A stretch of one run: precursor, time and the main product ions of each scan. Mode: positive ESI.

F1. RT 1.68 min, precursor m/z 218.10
strong (>30%): 167.918 185.881 200.049
medium (5-30%): 125.932 137.910 172.095 175.978 176.863 190.107 201.104

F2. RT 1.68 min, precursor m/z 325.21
strong (>30%): 269.164
medium (5-30%): 268.128 307.129
weak (<5%): 308.002 316.196

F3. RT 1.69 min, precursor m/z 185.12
strong (>30%): 167.060
medium (5-30%): 121.106 138.909 142.934 149.079
weak (<5%): 96.985 111.075 123.083 125.002 140.947

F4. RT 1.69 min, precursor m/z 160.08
strong (>30%): 141.987
medium (5-30%): 100.062 100.882 102.131 113.889 118.018 128.013 142.924 145.145
weak (<5%): 132.108

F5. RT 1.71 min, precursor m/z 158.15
strong (>30%): 102.034 116.861 139.947
medium (5-30%): 106.983 111.915 113.965 115.991
weak (<5%): 88.020 97.942 99.948

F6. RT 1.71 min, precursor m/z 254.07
strong (>30%): 87.920 148.015 161.978 179.935 237.062
medium (5-30%): 129.980 149.057 170.060 180.960 236.008

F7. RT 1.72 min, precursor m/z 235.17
strong (>30%): 179.031 216.986
medium (5-30%): 161.982 189.078 193.075 193.918 199.153 207.009 218.032 235.169

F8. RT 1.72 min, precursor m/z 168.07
strong (>30%): 125.948 149.962
medium (5-30%): 98.057 107.928 112.012 124.077 137.982 140.161 150.966
weak (<5%): 145.176

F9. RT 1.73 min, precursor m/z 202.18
strong (>30%): 101.931 184.039
medium (5-30%): 126.036 129.902 142.028 145.937 174.211
weak (<5%): 84.027 170.064 184.911

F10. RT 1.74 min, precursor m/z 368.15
strong (>30%): 332.080 349.931
medium (5-30%): 204.016 349.020 351.002
weak (<5%): 323.207 324.136

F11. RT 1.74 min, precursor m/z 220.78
strong (>30%): 175.065 192.185 201.999 202.992
medium (5-30%): 160.105 161.061 177.963 179.074 193.226 204.112

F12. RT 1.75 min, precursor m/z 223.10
strong (>30%): 115.962 130.025 148.069 163.067 177.071 204.040 204.987
medium (5-30%): 87.934 148.983 207.113

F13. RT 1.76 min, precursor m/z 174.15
strong (>30%): 156.080
medium (5-30%): 97.957 113.936 115.954 138.042

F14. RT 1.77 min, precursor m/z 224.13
strong (>30%): 128.067 130.053 164.947 205.982
medium (5-30%): 120.942 148.005 164.011 177.995 182.846 207.045

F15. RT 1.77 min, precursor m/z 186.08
strong (>30%): 168.014
medium (5-30%): 59.890 125.952 127.014 128.009 139.987 141.872 143.976 150.044 169.060

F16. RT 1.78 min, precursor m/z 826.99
strong (>30%): 764.995 808.357
medium (5-30%): 599.105 627.353 640.545 666.187 723.177 790.279 807.239 809.034

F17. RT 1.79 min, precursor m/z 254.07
strong (>30%): 87.908 101.954 129.950 147.922 161.962 170.044 179.936 236.096
medium (5-30%): 113.921 115.912

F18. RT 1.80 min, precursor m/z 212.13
strong (>30%): 194.046
medium (5-30%): 99.994 150.111 152.146 166.185 167.128 171.029 176.032 184.122 195.006

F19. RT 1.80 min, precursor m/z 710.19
strong (>30%): 407.224 539.593 616.376 665.265 666.277 674.188 678.048 692.162 693.115 700.771

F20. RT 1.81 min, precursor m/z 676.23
strong (>30%): 441.145 596.132 617.154 626.730 632.026 645.393 657.146 658.153 659.019 662.042

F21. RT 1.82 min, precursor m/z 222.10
strong (>30%): 129.924 147.987 204.044
medium (5-30%): 87.916 97.890 116.008 144.050 162.034 180.006 207.209

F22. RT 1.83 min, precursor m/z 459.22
strong (>30%): 344.089 441.176
medium (5-30%): 326.087 442.217 449.832
weak (<5%): 427.277

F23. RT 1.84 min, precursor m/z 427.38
strong (>30%): 174.024 269.053 409.119
medium (5-30%): 286.902 383.140 391.280 409.916 410.455 418.223 418.941

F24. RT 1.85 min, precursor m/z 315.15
strong (>30%): 174.098 297.112
medium (5-30%): 226.180 241.134 254.071 255.115 269.151 279.213 298.186 306.046

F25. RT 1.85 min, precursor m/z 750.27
strong (>30%): 399.134 410.233 618.348 688.226 710.398 714.121 731.530 732.386 738.363 740.679

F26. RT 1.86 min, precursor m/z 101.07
strong (>30%): 58.896 59.960
medium (5-30%): 83.983
weak (<5%): 55.951

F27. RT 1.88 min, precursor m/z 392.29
strong (>30%): 149.097 150.032 374.076
medium (5-30%): 169.792 280.115 284.345 356.299 367.294 375.169 383.169

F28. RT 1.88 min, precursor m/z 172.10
strong (>30%): 112.949 116.131 129.996 153.977
medium (5-30%): 88.970 94.894 111.998 113.918 130.902 143.982

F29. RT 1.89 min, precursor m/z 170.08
strong (>30%): 127.957 151.999
medium (5-30%): 109.934 110.959 111.997 113.998 124.011 126.008 141.978 152.959

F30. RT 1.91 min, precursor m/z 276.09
strong (>30%): 258.057
medium (5-30%): 179.187 216.155 229.958 232.173 235.007 248.150 257.145 259.119 266.754

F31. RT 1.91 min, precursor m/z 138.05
strong (>30%): 95.962 109.967 111.090 119.947 120.833
medium (5-30%): 68.903 94.073 97.076 108.995 128.894

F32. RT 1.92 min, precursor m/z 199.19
strong (>30%): 163.170 181.012
medium (5-30%): 82.933 84.111 135.086 138.983 153.104 157.078 158.000 170.883

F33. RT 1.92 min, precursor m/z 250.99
strong (>30%): 209.840 232.094 233.061
medium (5-30%): 191.094 204.141 205.043 207.118 209.062 214.948 223.117

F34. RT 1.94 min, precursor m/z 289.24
strong (>30%): 271.081
medium (5-30%): 157.164 225.161 229.073 230.108 242.911 245.113 253.257 261.123 272.021

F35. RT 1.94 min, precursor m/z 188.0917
strong (>30%): 127.921 170.037
medium (5-30%): 83.932 125.908 128.919 141.980 146.021 155.955 159.994 170.944

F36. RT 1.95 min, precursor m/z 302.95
strong (>30%): 261.791 285.068
medium (5-30%): 243.066 257.205 258.123 260.167 267.050 284.008
weak (<5%): 256.251 294.123

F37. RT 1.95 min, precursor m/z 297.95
strong (>30%): 238.165 256.773 279.103 280.179
medium (5-30%): 237.076 252.214 262.041 262.807 270.255 280.917

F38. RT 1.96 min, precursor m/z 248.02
strong (>30%): 186.057 204.045 228.986 230.086 230.851
medium (5-30%): 188.103 202.102 206.060 219.188 239.116

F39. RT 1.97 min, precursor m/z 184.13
strong (>30%): 141.986 166.000
medium (5-30%): 102.014 111.996 123.955 137.975 139.963 142.954 152.086 154.049

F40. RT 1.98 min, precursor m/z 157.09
strong (>30%): 138.974
medium (5-30%): 96.997 110.901 125.003 128.986
weak (<5%): 93.024 114.032 114.976 120.970 139.869

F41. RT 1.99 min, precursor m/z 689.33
strong (>30%): 584.226 670.852
medium (5-30%): 513.194 589.290 591.152 599.867 601.907 608.296 639.964 672.185

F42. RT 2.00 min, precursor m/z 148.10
strong (>30%): 87.983 129.931
medium (5-30%): 72.935 102.102 104.945 111.965 120.033 131.158 133.145 139.183

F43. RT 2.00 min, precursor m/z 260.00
strong (>30%): 156.192 218.065 218.867 241.108 242.093
medium (5-30%): 213.118 214.136 215.246 224.141 242.904

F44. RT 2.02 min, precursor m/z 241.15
strong (>30%): 196.071 222.987
medium (5-30%): 83.938 128.040 144.072 181.151 195.136 197.188 205.128 223.898

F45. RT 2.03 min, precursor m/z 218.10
strong (>30%): 167.962 185.969 200.064
medium (5-30%): 126.022 137.960 159.050 174.071 176.923 201.027 218.102

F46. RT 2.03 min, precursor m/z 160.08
strong (>30%): 142.038
medium (5-30%): 113.931 117.956 142.876
weak (<5%): 97.899

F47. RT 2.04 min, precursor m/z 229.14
strong (>30%): 211.069
medium (5-30%): 128.938 142.042 147.113 182.836 193.069 211.978 219.937
weak (<5%): 155.171 167.148

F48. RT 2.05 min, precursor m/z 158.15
strong (>30%): 101.985 116.909
medium (5-30%): 106.886 111.902 116.001 139.955
weak (<5%): 97.994

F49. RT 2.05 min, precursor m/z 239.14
strong (>30%): 83.881 197.863 220.981
medium (5-30%): 163.000 179.007 193.142 193.982 196.912 211.074 222.044

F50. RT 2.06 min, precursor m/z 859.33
strong (>30%): 502.586 539.342 675.243 717.645 741.266 750.318 766.715 841.300
medium (5-30%): 679.064 804.947

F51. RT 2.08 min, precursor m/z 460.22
strong (>30%): 344.068 345.130 441.211
medium (5-30%): 326.081 327.221 442.144

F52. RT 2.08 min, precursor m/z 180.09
strong (>30%): 136.978 137.951 151.978 162.043 163.034
medium (5-30%): 80.090 97.949 123.987 134.069 138.972

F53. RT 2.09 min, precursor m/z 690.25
strong (>30%): 584.184 672.017
medium (5-30%): 384.109 560.987 609.536 646.107 654.167 671.027 673.186 681.691

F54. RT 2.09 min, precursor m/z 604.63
strong (>30%): 586.247 587.287
medium (5-30%): 506.361 519.233 559.854 560.458 561.113 568.882 581.416 595.988

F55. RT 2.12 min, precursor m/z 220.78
strong (>30%): 175.084 201.948 203.019
medium (5-30%): 176.142 178.176 178.956 188.003 189.047 192.027 193.055

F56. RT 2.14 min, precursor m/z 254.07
strong (>30%): 87.921 101.965 129.921 147.966 161.997 170.075 179.907 236.046
medium (5-30%): 194.079 237.057

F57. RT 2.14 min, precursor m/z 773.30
strong (>30%): 523.302 641.191 670.185 728.974 755.070
medium (5-30%): 365.108 443.735 577.337 731.580 737.104

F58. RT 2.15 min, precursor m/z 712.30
strong (>30%): 694.112
medium (5-30%): 329.979 580.256 612.346 618.439 669.162 677.198 695.141 702.660 703.289

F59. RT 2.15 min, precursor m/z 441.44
strong (>30%): 423.148 424.074
medium (5-30%): 382.408 396.134 397.087 397.688 398.275 405.257 405.949 424.892

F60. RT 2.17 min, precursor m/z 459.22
strong (>30%): 344.081 441.191
medium (5-30%): 326.060
weak (<5%): 415.160 442.283

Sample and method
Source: Spheciospongia vesparium
Acquired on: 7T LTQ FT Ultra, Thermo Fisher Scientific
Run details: method: reverse phase LC, positive ESI, FT-ICR; material: seawater dissolved organic matter extract; treatment: exhalent seawater; setting: near-shore hard bottom reef
Title: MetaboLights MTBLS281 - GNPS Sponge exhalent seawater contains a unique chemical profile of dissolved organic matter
